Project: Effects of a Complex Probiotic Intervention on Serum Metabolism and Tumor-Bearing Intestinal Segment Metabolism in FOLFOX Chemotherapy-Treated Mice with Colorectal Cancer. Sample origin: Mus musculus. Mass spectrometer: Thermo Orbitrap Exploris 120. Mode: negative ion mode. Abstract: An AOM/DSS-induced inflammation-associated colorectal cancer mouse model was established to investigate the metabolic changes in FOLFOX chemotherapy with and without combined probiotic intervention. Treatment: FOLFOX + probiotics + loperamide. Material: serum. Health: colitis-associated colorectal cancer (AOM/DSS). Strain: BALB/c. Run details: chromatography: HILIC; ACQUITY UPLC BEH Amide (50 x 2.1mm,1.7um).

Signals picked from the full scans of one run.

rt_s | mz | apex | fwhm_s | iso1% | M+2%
102 | 715.571 | 9.9e5 | 4 | - | -
102 | 885.544 | 8.5e5 | 3 | - | -
102 | 71.014 | 7.6e5 | 3 | - | -
102 | 835.629 | 7.5e5 | 2 | - | -
102 | 711.518 | 7.0e5 | 3 | - | -
102 | 787.553 | 6.8e5 | 3 | 49 | -
102 | 844.613 | 6.7e5 | 3 | - | -
102 | 122.975 | 6.2e5 | 15 | - | -
102 | 816.583 | 6.2e5 | 3 | - | -
102 | 303.011 | 5.9e5 | 3 | - | -
102 | 332.076 | 5.6e5 | 3 | - | -
102 | 443.255 | 5.1e5 | 3 | - | -
102 | 164.839 | 5.1e5 | 2 | - | -
102 | 831.613 | 4.6e5 | 4 | - | -
102 | 119.034 | 4.6e5 | 5 | - | -
102 | 797.651 | 4.5e5 | 3 | - | -
102 | 147.066 | 4.4e5 | 3 | - | -
102 | 144.045 | 3.9e5 | 2 | - | -
102 | 841.492 | 3.5e5 | 3 | - | -
102 | 229.011 | 2.9e5 | 7 | - | -
102 | 137.986 | 2.8e5 | 6 | - | -
102 | 821.511 | 2.7e5 | 3 | - | -
102 | 186.076 | 2.7e5 | 3 | - | -
102 | 162.842 | 2.6e5 | 3 | - | -
102 | 208.028 | 2.6e5 | 13 | - | -
102 | 319.239 | 2.2e5 | 20 | - | -
102 | 317.224 | 2.2e5 | 24 | - | -
102 | 369.227 | 2.2e5 | 9 | - | -
102 | 85.174 | 2.0e5 | 3 | - | -
102 | 883.528 | 1.9e6 | 3 | 43 | -
102 | 738.571 | 1.6e6 | 4 | - | -
102 | 82.282 | 1.5e6 | 6 | - | -
102 | 779.580 | 1.5e6 | 3 | 56 | 50
102 | 226.011 | 1.4e6 | 13 | - | -
102 | 215.032 | 1.2e6 | 6 | - | -
102 | 287.089 | 9.6e5 | 3 | - | -
102 | 136.891 | 9.4e5 | 13 | - | -
102 | 84.951 | 9.3e5 | 7 | - | -
102 | 749.532 | 9.2e5 | 5 | - | -
102 | 191.019 | 9.1e5 | 5 | - | -
